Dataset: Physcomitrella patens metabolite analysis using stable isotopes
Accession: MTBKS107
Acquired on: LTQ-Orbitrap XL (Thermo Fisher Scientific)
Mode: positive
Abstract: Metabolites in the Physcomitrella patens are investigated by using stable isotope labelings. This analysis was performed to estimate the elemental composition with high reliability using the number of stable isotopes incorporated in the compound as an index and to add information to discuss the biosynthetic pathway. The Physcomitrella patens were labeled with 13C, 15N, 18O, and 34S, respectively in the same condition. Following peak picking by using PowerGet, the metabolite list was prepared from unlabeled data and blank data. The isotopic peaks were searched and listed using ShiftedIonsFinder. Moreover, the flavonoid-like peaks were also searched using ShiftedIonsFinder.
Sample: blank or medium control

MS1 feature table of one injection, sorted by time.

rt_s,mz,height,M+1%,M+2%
3179,618.421,8.2e3,-,-
3179,514.338,7.8e3,-,-
3179,750.523,6.6e3,-,-
3179,402.212,6.4e3,-,-
3181,574.397,1.4e4,-,-
3181,557.387,1.0e4,-,-
3181,620.400,9.8e3,-,-
3181,696.541,7.9e3,-,-
3181,724.143,6.5e3,-,-
3181,355.322,6.2e3,-,-
3181,498.379,6.1e3,-,-
3184,696.614,7.9e3,-,-
3184,616.515,7.3e3,-,-
3184,558.327,6.0e3,-,-
3186,531.450,1.2e4,-,-
3186,756.562,9.5e3,-,-
3186,450.234,7.6e3,-,-
3186,330.228,7.3e3,-,-
3189,636.359,7.5e3,-,-
3189,364.197,6.1e3,-,-
3192,548.380,8.9e3,-,-
3192,372.101,8.3e3,-,-
3192,600.520,6.8e3,-,-
3194,606.385,1.4e4,-,-
3194,612.520,1.3e4,-,-
3194,654.566,1.3e4,-,-
3194,472.400,1.3e4,-,-
3194,568.457,1.2e4,-,-
3194,686.484,1.2e4,-,-
3194,617.482,1.2e4,-,-
3194,628.551,1.2e4,-,-
3194,807.260,1.2e4,-,-
3194,427.245,1.2e4,-,-
3194,602.390,1.2e4,-,-
3194,598.540,1.2e4,-,-
3194,640.478,1.1e4,-,-
3194,458.275,1.1e4,-,-
3194,714.515,1.1e4,-,-
3194,626.463,1.1e4,-,-
3194,596.364,1.1e4,-,-
3194,644.437,1.1e4,-,-
3194,724.645,1.1e4,-,-
3194,540.302,1.1e4,-,-
3194,596.489,1.1e4,-,-
3194,526.431,1.0e4,-,-
3194,730.510,9.9e3,-,-
3194,610.343,9.7e3,-,-
3194,682.598,9.5e3,-,-
3194,472.327,9.5e3,-,-
3194,584.416,9.4e3,-,-
3194,754.619,9.0e3,-,-
3194,614.426,9.0e3,-,-
3194,650.375,9.0e3,-,-
3194,122.096,8.9e3,-,-
3194,426.234,8.9e3,-,-
3194,586.395,8.9e3,-,-
3194,674.520,8.8e3,-,-
3194,708.417,8.7e3,-,-
3194,632.474,8.6e3,-,-
3194,758.578,8.6e3,-,-
3194,483.257,8.6e3,-,-
3194,740.603,8.4e3,-,-
3194,588.338,8.4e3,-,-
3194,612.447,8.3e3,-,-
3194,746.541,8.3e3,-,-
3194,638.535,8.1e3,-,-
3194,442.353,8.0e3,-,-
3194,590.426,7.9e3,-,-
3194,646.489,7.8e3,-,-
3197,781.188,1.2e4,76,-
3197,500.322,8.5e3,-,-
3197,438.233,6.1e3,-,-
3197,572.343,5.8e3,-,-
3200,808.652,9.2e3,-,-
3200,510.327,8.8e3,-,-
3200,624.520,8.6e3,-,-
3200,348.238,8.5e3,-,-
3200,546.291,6.9e3,-,-
3200,1089.321,6.7e3,-,-
3205,441.209,7.4e3,-,-
3208,580.333,1.2e4,-,-
3208,540.499,1.1e4,-,-
3208,556.276,8.5e3,-,-
3208,614.536,8.4e3,-,-
3208,596.561,7.9e3,-,-
3208,871.180,7.9e3,-,-
3208,532.421,7.8e3,-,-
3208,494.260,7.3e3,-,-
3208,598.343,7.1e3,-,-
3210,436.306,1.3e4,-,-
3210,198.353,1.2e4,-,-
3210,726.552,1.2e4,-,-
3210,588.374,1.1e4,-,-
3210,586.504,1.1e4,-,-
3210,642.566,9.5e3,-,-
3210,542.260,9.4e3,-,-
3210,642.458,8.9e3,-,-
3210,472.291,8.8e3,-,-
3210,758.541,8.4e3,-,-
3210,560.416,8.0e3,-,-
